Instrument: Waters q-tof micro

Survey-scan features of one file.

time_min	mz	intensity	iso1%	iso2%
5.56	835.667	5.7e3	49	-
5.56	688.589	5.3e3	46	27
5.56	888.644	4.2e3	-	-
5.56	786.592	3.0e3	-	-
5.56	639.571	2.3e3	50	-
5.56	824.547	1.7e3	56	-
5.56	709.515	3.1e3	41	-
5.56	811.597	2.9e3	-	-
5.56	671.563	1.4e3	67	-
5.57	565.568	1.0e4	40	-
5.57	694.546	1.9e3	-	-
5.57	718.575	1.9e3	-	-
5.57	623.618	1.6e3	43	-
5.57	784.636	1.4e3	-	-
5.57	762.655	6.2e3	-	-
5.57	837.625	5.6e3	68	30
5.57	666.577	1.6e3	52	-
5.57	274.092	1.4e3	-	-
5.57	313.274	2.5e3	22	-
5.57	783.649	2.5e3	44	-
5.57	879.599	2.1e3	57	-
5.57	812.697	2.0e3	-	-
5.58	893.683	4.7e3	-	-
5.58	852.663	4.2e3	-	-
5.58	889.646	3.7e3	52	-
5.58	770.607	2.1e3	-	-
5.58	587.551	1.6e3	44	-
5.58	878.607	3.7e3	53	32
5.58	796.632	2.7e3	-	-
5.58	892.604	2.3e3	-	-
5.58	930.622	2.2e3	53	-
5.58	606.543	2.2e3	-	-
5.58	636.560	1.8e3	-	-
5.58	758.575	1.6e3	40	-
5.58	551.881	1.5e3	-	-
5.58	816.547	1.4e3	-	-
5.58	768.579	1.2e4	-	-
5.58	626.601	1.4e3	-	-
5.59	794.594	1.1e4	51	-
5.59	892.680	9.2e3	-	-
5.59	568.566	4.9e3	48	-
5.59	590.550	3.4e3	42	-
5.59	657.486	2.2e3	-	-
5.59	794.554	2.2e3	-	-
5.59	866.588	1.8e3	52	-
5.59	843.643	1.7e3	-	-
5.59	785.587	1.6e3	-	-
5.59	743.533	1.5e3	-	-
5.59	916.681	9.4e3	59	-
5.59	914.659	1.7e3	-	-
5.59	783.587	1.6e3	-	-
5.59	938.670	1.6e3	65	-
5.59	834.657	1.5e3	-	-
5.59	854.666	6.1e3	58	-
5.59	826.684	3.6e3	-	-
5.59	814.566	2.7e3	-	-
5.59	641.509	2.0e3	61	-
5.59	626.587	1.9e3	34	-
5.59	942.683	1.7e3	-	-
5.59	847.647	1.6e3	-	-
5.60	769.587	4.2e3	-	-
5.60	760.217	1.5e3	-	-
5.60	629.510	1.5e3	59	-
5.60	825.623	1.0e4	-	-
5.60	814.580	2.7e3	-	-
5.60	763.595	1.7e3	-	-
5.60	820.587	1.6e3	-	-
5.61	814.623	3.7e3	-	-
5.61	840.576	3.2e3	-	-
5.61	758.224	1.7e3	-	-
5.61	811.661	1.5e3	-	-
5.61	668.527	1.4e3	-	-
5.61	831.661	1.4e3	-	-
5.61	888.629	2.2e3	-	-
5.61	876.684	1.6e3	-	-
5.61	833.697	1.6e3	-	-
5.61	872.651	4.6e3	65	19
5.61	792.563	1.6e3	-	-
5.61	721.497	1.5e3	-	-
5.61	915.662	1.5e3	-	-
5.62	667.513	3.8e3	47	-
5.62	806.593	1.4e3	-	-
5.62	795.630	4.3e3	-	-
5.62	763.609	1.9e3	-	-
5.62	894.687	1.7e3	-	-
5.62	836.547	1.6e3	-	-
5.62	839.626	1.5e3	-	-
5.63	864.610	5.7e3	49	-
5.63	862.616	3.8e3	67	-
5.63	651.535	3.5e3	58	-
5.63	743.557	1.7e3	-	-
5.63	812.595	1.2e4	-	-
5.63	846.633	9.2e3	60	-
5.63	832.688	2.8e3	45	-
5.63	815.690	2.8e3	-	-
5.63	628.372	2.0e3	48	-
5.63	914.662	1.6e3	-	-
5.63	629.550	4.5e3	40	-
5.63	804.591	4.0e3	39	-
5.63	821.640	2.5e3	-	-
5.63	804.657	1.6e3	-	-
5.63	837.619	1.6e3	-	-
5.64	812.654	4.4e3	-	-
5.64	789.610	2.6e3	-	-
5.64	808.593	1.4e3	-	-
5.64	773.607	6.6e3	-	-
5.64	794.629	2.9e3	-	-
5.64	807.679	2.5e3	-	-
5.64	804.641	1.5e3	-	-
5.64	769.577	1.4e3	-	-
5.65	890.662	2.1e3	-	-
5.65	748.877	1.7e3	-	-
5.65	603.539	2.7e3	-	-
5.65	1157.930	1.7e3	-	-
5.65	854.567	1.5e3	86	-
5.66	838.592	1.1e4	56	-
5.66	806.672	4.1e3	-	-
5.66	184.074	3.5e3	-	-
5.66	836.617	1.7e3	-	-
5.66	778.654	1.7e3	-	-
5.66	742.543	1.6e3	-	-
5.66	807.665	1.5e3	-	-
5.66	1157.914	1.5e3	77	-
5.66	821.670	1.5e3	-	-
5.66	906.580	1.5e3	-	-
5.67	789.574	1.5e3	-	-
5.67	866.661	6.7e3	59	-
5.67	828.586	2.6e3	-	-
5.67	865.603	2.3e3	-	-
5.67	833.693	1.7e3	-	-
5.67	880.677	1.7e3	-	-
5.67	818.583	1.6e3	-	-
5.68	813.596	5.1e3	-	-
5.68	787.664	3.4e3	-	-
5.68	562.553	1.4e3	-	-
5.68	838.557	1.7e3	-	-
5.69	746.594	9.1e3	47	-
5.69	709.516	6.1e3	39	18
5.69	862.681	2.2e3	-	-
5.69	865.633	1.4e3	-	-
5.69	693.544	5.7e3	37	-
5.69	802.572	4.9e3	53	29
5.69	721.506	2.6e3	46	-
5.69	814.612	1.8e3	-	-
5.69	824.639	1.2e4	-	-
5.69	768.587	8.4e3	43	-
5.69	688.586	4.8e3	50	-
5.69	708.511	3.4e3	-	-
5.69	758.588	2.4e3	-	-
5.69	842.570	2.0e3	-	-
5.69	862.646	2.0e3	-	-
5.69	836.543	1.9e3	-	-
5.70	820.584	8.7e3	48	-
5.70	828.683	6.4e3	60	-
5.70	788.617	4.7e3	-	-
5.70	778.574	1.9e3	39	-
5.70	840.569	1.8e3	-	-
5.70	535.513	1.7e3	41	-
5.70	666.644	1.6e3	-	-
5.70	841.663	1.5e3	-	-
5.70	658.589	1.4e3	-	-
5.71	690.597	2.9e3	-	-
5.71	646.546	2.5e3	19	-
5.71	589.555	2.1e3	45	-
5.72	761.589	9.5e3	-	-
5.72	752.557	8.5e3	45	-
5.72	734.571	6.7e3	41	-
5.72	823.638	6.1e3	-	-
5.72	874.634	4.7e3	59	29
5.72	657.583	1.9e3	-	-
5.72	774.542	1.5e3	-	-
5.72	655.524	1.4e3	-	-
5.72	790.636	1.4e3	-	-
5.72	816.577	1.4e3	29	-
5.72	341.304	5.2e3	-	-
5.72	787.609	3.3e3	-	-
5.72	833.666	1.4e3	-	-
5.72	848.653	3.6e3	43	-
5.72	791.561	3.1e3	58	-
5.72	854.649	2.2e3	-	-
5.72	876.660	1.4e3	-	-
5.73	803.663	3.1e3	26	-
5.73	855.678	1.8e3	-	-
5.73	772.624	1.9e3	-	-
5.73	726.541	3.4e3	52	-
5.73	852.669	2.0e3	-	-
5.73	806.596	1.7e3	-	-
5.75	621.545	6.3e3	40	13
5.75	666.603	4.3e3	45	-
5.75	944.716	1.7e3	-	-
5.75	1160.006	4.3e3	72	21
5.75	553.505	2.0e3	-	-
5.75	727.554	1.9e3	27	-
5.75	918.695	9.0e3	58	20
5.75	825.653	3.7e3	-	-
5.75	569.514	3.4e3	43	-
5.75	808.619	2.2e3	-	-
5.75	778.576	1.7e3	-	-
5.75	392.293	1.7e3	-	-
5.76	1186.021	1.0e4	82	33
5.76	824.669	3.5e3	-	-
5.76	914.659	3.0e3	55	-
5.76	823.653	2.6e3	-	-
5.76	311.259	2.3e3	21	-
5.76	853.692	1.7e3	-	-
5.76	552.507	9.2e3	-	-
5.76	850.658	6.0e3	-	-
5.76	758.599	4.0e3	39	-
5.76	664.457	3.8e3	28	-
5.76	812.540	1.5e3	-	-
5.76	848.628	4.6e3	-	-
5.76	803.690	3.1e3	-	-
5.76	667.610	2.5e3	43	-
5.77	634.611	2.6e3	36	-
5.77	669.548	1.8e3	-	-
5.77	972.736	7.5e3	64	21
5.77	852.682	4.4e3	38	-
5.77	605.539	1.6e3	-	-
5.77	846.683	1.5e3	-	-
5.77	799.668	5.2e3	-	-
5.77	874.698	4.4e3	53	25
5.77	787.602	2.5e3	-	-
5.77	808.608	2.2e3	-	-
5.77	784.615	1.9e3	-	-
5.77	812.630	1.8e3	-	-
5.78	656.594	2.6e3	27	-
5.78	787.632	2.4e3	-	-
5.78	848.647	6.0e3	51	-
5.78	994.715	3.0e3	59	-
5.78	778.568	2.4e3	-	-
5.78	669.538	2.2e3	40	-
5.78	854.605	8.2e3	45	19
5.78	824.638	7.8e3	-	-
5.78	906.618	6.2e3	45	16
5.78	685.517	2.3e3	-	-
5.78	821.651	1.8e3	-	-
5.78	901.718	1.6e3	-	-
5.78	789.654	1.5e3	-	-
5.79	880.620	4.5e3	61	-
5.79	932.634	3.7e3	46	-
5.79	852.696	2.3e3	-	-
5.79	762.635	7.3e3	41	-
5.79	754.569	2.4e3	61	-
5.80	734.586	3.3e3	-	-
5.80	629.549	1.5e3	-	-
5.80	825.618	2.4e3	-	-
5.80	728.556	1.7e3	-	-
5.80	365.302	1.6e3	-	-
5.80	605.549	1.4e3	-	-
5.80	734.579	2.7e3	-	-
5.81	904.658	8.2e3	-	-
5.81	664.586	3.3e3	54	-
5.81	871.740	1.5e3	-	-
5.81	184.074	9.3e3	-	-
5.81	832.663	2.0e3	114	-
5.81	897.649	1.6e3	-	-
5.81	808.633	1.6e3	-	-
5.81	891.676	1.4e3	-	-
5.82	814.142	7.5e3	-	-
5.82	426.318	4.0e3	-	-
5.82	905.662	3.2e3	-	-
5.82	786.617	3.2e3	-	-
5.82	971.633	2.1e3	69	-
5.82	919.627	1.6e3	-	-
5.82	946.718	2.3e3	71	-
5.82	920.638	2.1e3	-	-
5.83	808.612	1.7e3	-	-
5.83	836.542	1.4e3	-	-
5.83	870.686	6.3e3	-	-
5.83	971.645	2.6e3	-	-
5.83	798.612	2.0e3	-	-
5.83	895.708	1.6e3	-	-
5.83	840.575	1.6e3	41	-
5.83	848.693	1.4e3	-	-
5.83	828.592	4.0e3	-	-
5.83	786.605	3.4e3	-	-
5.83	874.668	3.2e3	53	-
5.83	762.594	1.5e3	-	-
5.84	828.585	3.3e3	-	-
5.84	341.305	2.8e3	-	-
5.84	734.570	1.8e3	49	-
5.84	720.575	1.6e3	-	-
5.84	698.256	3.6e3	67	47
5.84	874.698	2.4e3	-	-
5.84	849.676	1.6e3	-	-
5.85	782.606	1.1e4	45	-
5.85	643.529	4.7e3	58	14
5.85	861.680	2.5e3	-	-
5.85	854.598	2.4e3	-	-
5.85	824.627	2.3e3	-	-
5.85	665.592	2.1e3	40	-
5.85	804.585	1.9e3	-	-
5.85	849.664	1.6e3	-	-
5.85	659.502	4.1e3	39	-
5.85	880.607	3.3e3	-	-
5.85	633.485	1.9e3	61	-
5.86	761.590	2.4e3	-	-
5.86	846.668	2.0e3	-	-
5.86	685.515	2.3e3	-	-
5.86	862.682	1.5e3	-	-
5.86	871.686	1.5e3	-	-
5.86	890.662	6.1e3	58	-
5.86	602.585	4.5e3	-	-
5.86	876.655	4.3e3	-	-
5.86	848.656	4.1e3	-	-
5.86	806.604	2.2e3	42	-
5.86	853.692	2.0e3	-	-
5.86	620.598	2.0e3	48	-
5.86	902.693	1.6e3	-	-
5.87	825.624	1.0e4	-	-
5.87	877.640	8.9e3	-	-
5.87	864.640	5.4e3	-	-
5.87	642.579	3.8e3	33	-
5.87	872.618	3.0e3	-	-
5.87	945.624	1.4e3	-	-
5.87	916.676	2.4e3	-	-
5.87	906.649	2.1e3	-	-
5.87	658.558	2.0e3	-	-
5.89	849.651	1.4e3	-	-
5.89	762.635	7.3e3	49	12
5.89	808.661	2.6e3	-	-
5.89	917.688	1.8e3	-	-
5.89	389.305	1.8e3	-	-
5.90	704.667	9.9e3	52	14
5.90	721.504	2.8e3	-	-
5.90	823.594	1.5e3	-	-
5.91	690.645	2.4e3	-	-
5.91	786.616	1.7e3	-	-
5.91	822.602	4.8e3	52	-
5.91	616.566	3.7e3	-	-
5.91	632.541	3.2e3	-	-
5.91	647.639	1.5e3	-	-
5.92	708.510	3.0e3	57	-
5.92	659.511	1.8e3	-	-
5.92	916.665	1.5e3	-	-
5.92	605.510	1.4e3	-	-
5.92	685.579	2.8e3	-	-
5.92	898.662	2.5e3	-	-
5.92	722.504	1.4e3	-	-
5.92	576.571	3.8e3	50	-
5.92	652.633	1.8e3	43	-
5.92	838.559	1.8e3	-	-
5.93	824.618	9.8e3	-	-
5.93	686.521	2.9e3	-	-
5.93	808.614	2.5e3	-	-
5.93	617.568	2.4e3	-	-
5.93	632.532	1.8e3	-	-
5.93	996.744	1.5e3	-	-
5.93	812.545	1.5e3	-	-
5.93	775.606	1.0e4	26	-
5.93	602.587	6.2e3	44	-
5.93	642.580	6.0e3	47	11
5.93	794.609	2.0e3	-	-
5.93	722.527	1.5e3	-	-
5.94	664.589	5.3e3	-	-
5.94	658.552	3.6e3	-	-
5.94	678.651	3.4e3	45	-
5.94	620.596	3.2e3	44	-
5.94	670.539	3.1e3	29	-
5.94	808.627	2.4e3	-	-
5.94	603.585	2.3e3	-	-
5.94	685.519	6.5e3	-	-
5.94	804.585	3.3e3	57	27
5.94	791.561	2.2e3	-	-
5.94	804.652	1.9e3	-	-
5.94	692.611	1.5e3	61	-
5.94	846.673	1.1e4	51	-
5.94	630.616	4.1e3	46	-
5.94	744.590	2.2e3	-	-
5.94	854.715	2.2e3	61	-
5.94	746.598	2.1e3	-	-
5.94	809.657	2.0e3	-	-
5.95	648.628	6.5e3	43	-
5.95	669.543	6.3e3	-	-
5.95	796.590	3.7e3	55	-
5.95	665.588	2.4e3	-	-
5.95	916.682	1.6e3	-	-
5.95	633.583	1.5e3	-	-
5.95	826.637	8.3e3	50	-
5.95	746.620	1.7e3	-	-
5.95	695.555	2.5e3	55	-
5.95	607.562	2.2e3	40	-
5.95	690.601	2.0e3	49	-
5.95	946.730	1.8e3	-	-
5.95	693.521	1.5e3	-	-
5.96	852.681	1.1e4	60	-
5.96	870.678	2.3e3	-	-
5.96	677.543	1.7e3	47	-
5.96	877.676	1.6e3	-	-
5.96	827.698	6.0e3	-	-
5.96	770.569	4.4e3	46	-
5.96	874.668	2.3e3	-	-
5.96	711.527	1.8e3	54	-
5.97	631.528	4.3e3	33	-
5.97	850.632	2.3e3	-	-
5.97	890.668	2.0e3	-	-
5.97	657.545	1.8e3	-	-
5.97	920.710	3.8e3	83	29
5.97	647.503	3.2e3	-	-
5.97	721.513	2.9e3	-	-
